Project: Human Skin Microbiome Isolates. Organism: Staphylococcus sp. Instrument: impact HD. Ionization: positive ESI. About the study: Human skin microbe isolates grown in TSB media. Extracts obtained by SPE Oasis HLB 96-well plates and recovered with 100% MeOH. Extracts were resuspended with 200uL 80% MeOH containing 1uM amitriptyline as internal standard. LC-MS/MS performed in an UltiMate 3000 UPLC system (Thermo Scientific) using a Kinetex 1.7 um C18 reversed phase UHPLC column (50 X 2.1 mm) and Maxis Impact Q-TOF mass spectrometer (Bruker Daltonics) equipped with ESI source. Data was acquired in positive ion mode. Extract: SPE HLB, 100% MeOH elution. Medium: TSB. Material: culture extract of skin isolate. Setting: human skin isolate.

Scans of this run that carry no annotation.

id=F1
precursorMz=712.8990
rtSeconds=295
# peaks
(86.063 77)
(120.053 55)
(129.076 52)
(176.015 100)
(201.104 57)
(229.102 35)
(231.061 66)
(247.060 75)
(286.127 32)
(302.105 39)

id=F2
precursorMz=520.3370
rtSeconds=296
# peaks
(70.029 6)
(86.064 11)
(104.077 20)
(120.053 11)
(124.972 7)
(129.074 7)
(130.975 6)
(184.052 100)
(227.086 6)
(520.332 13)

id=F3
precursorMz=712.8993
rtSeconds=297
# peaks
(86.063 70)
(120.052 94)
(129.075 74)
(176.016 89)
(201.103 68)
(231.064 72)
(247.058 100)
(302.104 50)
(318.098 48)
(433.132 49)

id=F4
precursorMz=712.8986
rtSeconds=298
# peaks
(86.063 100)
(120.052 99)
(129.076 81)
(176.015 75)
(201.103 89)
(229.103 46)
(231.062 81)
(247.059 88)
(302.102 41)
(433.132 38)

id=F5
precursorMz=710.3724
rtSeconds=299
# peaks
(86.063 48)
(120.052 87)
(129.075 46)
(189.066 26)
(201.104 45)
(231.063 100)
(286.125 26)
(302.105 29)
(417.134 44)
(537.489 23)

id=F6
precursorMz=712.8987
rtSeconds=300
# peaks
(86.063 100)
(120.052 59)
(129.075 60)
(176.015 68)
(201.104 55)
(229.101 33)
(231.061 54)
(247.059 62)
(284.146 30)
(286.126 42)

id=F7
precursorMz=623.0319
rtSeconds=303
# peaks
(331.943 14)
(393.963 26)
(413.970 15)
(415.966 14)
(455.982 22)
(475.989 23)
(477.985 37)
(540.004 100)
(558.015 31)
(623.032 76)

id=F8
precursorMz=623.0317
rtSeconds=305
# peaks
(331.943 14)
(393.963 25)
(413.970 16)
(415.966 15)
(455.982 21)
(475.989 24)
(477.985 42)
(540.004 100)
(558.015 33)
(623.032 76)

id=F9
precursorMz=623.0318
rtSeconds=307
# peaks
(331.943 15)
(393.964 25)
(413.971 16)
(415.966 15)
(455.982 24)
(475.989 25)
(477.985 40)
(540.003 100)
(558.014 35)
(623.032 81)

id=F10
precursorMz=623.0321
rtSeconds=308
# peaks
(331.944 15)
(393.963 26)
(413.970 16)
(415.967 15)
(455.983 21)
(475.989 23)
(477.985 40)
(540.004 100)
(558.014 33)
(623.031 88)

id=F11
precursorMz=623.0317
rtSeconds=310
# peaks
(331.944 14)
(393.963 24)
(413.970 17)
(415.965 15)
(455.982 19)
(475.989 25)
(477.985 40)
(540.004 100)
(558.015 34)
(623.031 79)

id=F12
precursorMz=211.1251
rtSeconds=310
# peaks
(70.029 77)
(86.064 36)
(98.029 95)
(114.062 46)
(138.101 81)
(153.043 18)
(154.049 100)
(155.131 17)
(183.127 35)
(211.125 82)

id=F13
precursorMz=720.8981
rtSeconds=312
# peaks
(86.063 40)
(176.015 60)
(194.983 100)
(201.103 38)
(219.062 27)
(229.102 25)
(231.060 39)
(247.059 35)
(302.103 25)
(523.466 28)

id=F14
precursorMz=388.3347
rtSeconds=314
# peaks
(70.029 5)
(88.043 5)
(114.061 12)
(132.075 72)
(133.077 4)
(148.986 3)
(150.088 4)
(283.249 100)
(284.253 17)
(388.332 15)

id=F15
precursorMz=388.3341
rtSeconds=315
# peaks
(70.029 5)
(95.054 6)
(114.062 13)
(132.075 62)
(133.076 8)
(148.987 8)
(150.089 12)
(283.249 100)
(284.254 17)
(388.334 18)

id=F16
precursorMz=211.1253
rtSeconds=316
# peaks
(70.030 97)
(86.063 35)
(98.029 86)
(114.062 34)
(138.101 72)
(153.040 18)
(154.049 100)
(155.128 21)
(183.128 34)
(211.125 71)

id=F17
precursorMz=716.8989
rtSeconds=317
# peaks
(86.063 64)
(129.076 45)
(176.015 71)
(194.982 92)
(201.104 69)
(231.061 76)
(247.057 100)
(286.127 38)
(318.099 36)
(433.131 41)

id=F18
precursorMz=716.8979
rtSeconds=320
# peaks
(86.063 35)
(129.075 25)
(176.015 41)
(194.983 100)
(201.103 47)
(229.103 30)
(231.062 43)
(247.058 67)
(284.145 23)
(433.133 31)

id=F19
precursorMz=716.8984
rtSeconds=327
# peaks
(86.064 32)
(129.075 26)
(176.015 38)
(194.981 100)
(201.104 42)
(219.058 20)
(229.101 23)
(231.062 45)
(247.058 58)
(523.468 22)

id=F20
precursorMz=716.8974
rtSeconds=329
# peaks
(86.064 27)
(129.075 19)
(176.016 30)
(194.982 100)
(201.104 20)
(229.100 15)
(231.061 31)
(247.057 30)
(286.126 17)
(302.103 19)

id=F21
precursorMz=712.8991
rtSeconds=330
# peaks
(86.064 40)
(176.016 28)
(194.983 97)
(201.103 48)
(231.062 100)
(247.059 43)
(302.105 32)
(417.138 62)
(523.468 28)
(537.486 32)

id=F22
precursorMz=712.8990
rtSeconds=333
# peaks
(86.063 54)
(129.075 35)
(194.983 97)
(201.104 57)
(231.063 100)
(258.094 32)
(302.104 51)
(417.138 62)
(523.469 34)
(537.485 30)

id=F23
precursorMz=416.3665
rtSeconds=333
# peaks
(95.054 7)
(109.070 6)
(136.905 6)
(172.931 5)
(283.250 98)
(284.253 20)
(297.265 100)
(298.269 26)
(299.274 5)
(416.365 11)

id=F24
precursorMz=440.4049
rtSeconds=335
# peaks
(70.030 7)
(102.062 13)
(211.128 9)
(229.137 13)
(283.249 78)
(284.251 19)
(300.275 13)
(340.311 100)
(341.314 22)
(440.404 32)

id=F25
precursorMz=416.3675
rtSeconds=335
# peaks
(95.051 3)
(119.056 4)
(228.963 3)
(246.974 5)
(283.248 61)
(284.253 16)
(297.266 100)
(298.270 29)
(299.264 3)
(416.364 6)

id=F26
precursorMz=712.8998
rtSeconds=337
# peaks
(86.064 29)
(194.983 96)
(201.104 31)
(229.102 22)
(231.063 100)
(286.124 22)
(302.105 41)
(417.137 52)
(523.469 54)
(537.486 38)

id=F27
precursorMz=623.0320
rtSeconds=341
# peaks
(331.943 13)
(393.963 22)
(413.970 14)
(415.966 15)
(455.983 20)
(475.990 22)
(477.985 41)
(540.004 100)
(558.016 34)
(623.032 89)

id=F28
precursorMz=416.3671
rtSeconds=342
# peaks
(88.043 5)
(114.062 11)
(132.075 68)
(133.079 6)
(150.087 7)
(251.031 10)
(307.099 5)
(311.283 100)
(312.287 28)
(416.367 19)

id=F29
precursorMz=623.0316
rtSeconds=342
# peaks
(331.944 12)
(393.963 25)
(413.971 15)
(415.966 12)
(455.982 21)
(475.988 23)
(477.985 40)
(540.004 100)
(558.015 35)
(623.032 81)

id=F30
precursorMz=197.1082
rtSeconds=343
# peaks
(70.030 47)
(98.028 48)
(100.046 10)
(124.085 41)
(153.041 14)
(154.049 100)
(155.054 8)
(169.111 32)
(180.079 7)
(197.109 37)

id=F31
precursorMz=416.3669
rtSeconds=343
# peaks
(88.043 5)
(114.062 6)
(132.075 77)
(133.078 7)
(251.032 5)
(284.251 3)
(311.282 100)
(312.285 23)
(313.285 5)
(416.367 11)

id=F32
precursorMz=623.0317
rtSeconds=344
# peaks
(331.943 14)
(393.963 21)
(413.970 13)
(415.966 12)
(455.983 19)
(475.989 21)
(477.985 37)
(540.003 100)
(558.015 30)
(623.031 84)

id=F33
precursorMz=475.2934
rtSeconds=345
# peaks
(174.994 2)
(251.031 100)
(252.036 14)
(269.042 2)
(307.098 75)
(308.101 14)
(325.105 2)
(363.162 53)
(364.165 11)
(419.228 5)

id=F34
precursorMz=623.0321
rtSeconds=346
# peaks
(331.944 10)
(393.963 20)
(413.970 13)
(415.966 14)
(455.983 18)
(475.989 21)
(477.985 39)
(540.003 100)
(558.015 32)
(623.032 88)

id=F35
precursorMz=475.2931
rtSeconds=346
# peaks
(105.002 7)
(147.091 4)
(195.063 4)
(245.041 4)
(251.031 100)
(252.034 8)
(307.097 65)
(308.102 15)
(363.163 43)
(364.166 16)

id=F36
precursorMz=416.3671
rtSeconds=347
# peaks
(114.062 10)
(119.056 4)
(132.075 81)
(133.079 6)
(150.088 11)
(246.971 4)
(297.271 4)
(311.282 100)
(312.287 33)
(416.363 11)

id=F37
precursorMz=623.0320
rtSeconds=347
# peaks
(331.943 13)
(393.963 22)
(413.970 15)
(415.965 13)
(455.982 19)
(475.989 23)
(477.985 37)
(540.004 100)
(558.016 34)
(623.032 75)

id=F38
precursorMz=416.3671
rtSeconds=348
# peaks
(114.062 6)
(119.056 7)
(132.075 87)
(133.077 8)
(150.088 14)
(228.958 8)
(251.033 8)
(311.283 100)
(312.286 30)
(416.365 17)

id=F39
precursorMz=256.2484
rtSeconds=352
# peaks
(69.035 2)
(88.042 10)
(97.033 2)
(97.070 1)
(102.061 9)
(116.078 4)
(130.096 3)
(212.221 2)
(214.198 2)
(256.248 100)

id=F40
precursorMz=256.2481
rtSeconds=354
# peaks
(88.043 14)
(102.061 17)
(116.079 4)
(125.041 3)
(128.078 3)
(130.097 3)
(144.114 2)
(173.109 2)
(212.213 2)
(256.248 100)

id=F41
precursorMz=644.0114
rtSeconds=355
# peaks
(255.218 32)
(256.220 12)
(283.251 100)
(284.253 30)
(307.107 7)
(311.283 23)
(363.164 16)
(640.591 20)
(641.594 14)
(644.006 11)

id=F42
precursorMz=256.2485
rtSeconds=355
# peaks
(74.025 4)
(88.044 8)
(91.024 4)
(95.055 4)
(100.043 4)
(102.060 15)
(116.077 7)
(130.094 3)
(200.179 4)
(256.248 100)

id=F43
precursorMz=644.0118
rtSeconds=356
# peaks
(169.074 5)
(255.217 30)
(283.250 100)
(284.254 23)
(311.284 31)
(312.284 9)
(363.164 5)
(640.589 12)
(641.595 9)
(644.018 6)

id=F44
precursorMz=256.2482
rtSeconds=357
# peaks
(74.027 3)
(83.051 2)
(88.043 16)
(102.060 10)
(116.078 5)
(130.094 4)
(144.112 4)
(195.093 3)
(256.248 100)

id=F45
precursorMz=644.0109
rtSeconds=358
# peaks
(255.216 25)
(256.219 7)
(283.249 100)
(284.253 18)
(311.283 33)
(312.287 14)
(363.161 7)
(640.584 11)
(641.589 17)

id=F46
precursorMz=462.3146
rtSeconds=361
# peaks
(171.113 5)
(350.184 17)
(459.354 7)
(462.315 100)

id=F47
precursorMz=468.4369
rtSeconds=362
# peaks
(81.035 4)
(102.061 14)
(123.088 7)
(311.283 74)
(312.287 22)
(328.310 17)
(368.343 100)
(369.347 39)
(370.349 9)
(468.436 44)

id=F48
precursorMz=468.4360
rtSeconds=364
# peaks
(85.032 7)
(95.053 6)
(102.062 12)
(123.090 7)
(311.283 87)
(312.286 16)
(328.311 10)
(368.343 100)
(369.346 28)
(468.438 36)

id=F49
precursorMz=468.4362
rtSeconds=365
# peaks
(102.060 11)
(103.062 5)
(109.070 7)
(311.282 81)
(312.285 27)
(328.309 12)
(329.313 8)
(368.342 100)
(369.347 43)
(468.436 52)

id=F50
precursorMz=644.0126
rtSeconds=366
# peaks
(255.217 32)
(256.222 6)
(283.249 100)
(284.254 23)
(285.257 10)
(311.284 34)
(312.285 13)
(640.586 18)
(641.406 9)
(641.598 14)

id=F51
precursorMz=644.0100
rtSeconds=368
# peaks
(255.217 36)
(256.218 6)
(283.249 100)
(284.254 19)
(311.281 30)
(312.289 8)
(640.589 12)
(641.406 5)
(641.592 8)
(644.010 7)

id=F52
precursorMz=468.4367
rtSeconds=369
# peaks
(102.061 15)
(311.283 71)
(312.287 29)
(328.312 6)
(368.343 100)
(369.349 21)
(370.353 5)
(468.435 35)

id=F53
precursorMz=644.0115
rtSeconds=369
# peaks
(255.217 38)
(256.218 7)
(283.250 100)
(284.252 30)
(311.282 26)
(312.286 5)
(640.587 15)
(641.412 10)
(641.588 8)
(644.011 6)

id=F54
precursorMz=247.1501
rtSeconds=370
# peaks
(83.027 10)
(98.028 21)
(107.032 7)
(120.051 33)
(124.059 100)
(125.062 12)
(148.062 34)
(153.042 13)
(154.050 31)
(165.094 15)

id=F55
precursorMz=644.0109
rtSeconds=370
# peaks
(255.217 35)
(256.221 6)
(283.249 100)
(284.254 27)
(311.283 27)
(312.288 7)
(640.595 16)
(641.406 11)
(641.589 18)
(642.411 5)

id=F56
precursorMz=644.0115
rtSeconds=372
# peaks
(255.216 33)
(256.219 11)
(283.249 100)
(284.253 25)
(311.283 32)
(312.287 7)
(640.585 15)
(641.407 18)
(641.585 9)
(642.405 9)

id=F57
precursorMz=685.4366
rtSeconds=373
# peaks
(194.981 4)
(211.126 2)
(283.252 2)
(297.265 4)
(311.285 5)
(312.287 3)
(510.449 6)
(682.627 3)
(683.261 2)
(685.438 100)

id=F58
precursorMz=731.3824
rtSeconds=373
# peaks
(194.983 14)
(211.059 3)
(520.299 7)
(521.303 3)
(537.483 2)
(675.317 3)
(676.320 2)
(714.381 8)
(715.383 4)
(731.382 100)

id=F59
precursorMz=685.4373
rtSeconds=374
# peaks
(137.031 2)
(194.985 3)
(297.266 6)
(311.285 6)
(363.160 1)
(509.459 2)
(510.455 5)
(523.461 2)
(682.634 1)
(685.436 100)

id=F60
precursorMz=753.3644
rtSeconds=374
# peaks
(184.056 4)
(194.983 11)
(198.953 6)
(216.967 3)
(360.187 6)
(385.029 3)
(523.474 3)
(579.539 8)
(751.448 4)
(753.364 100)
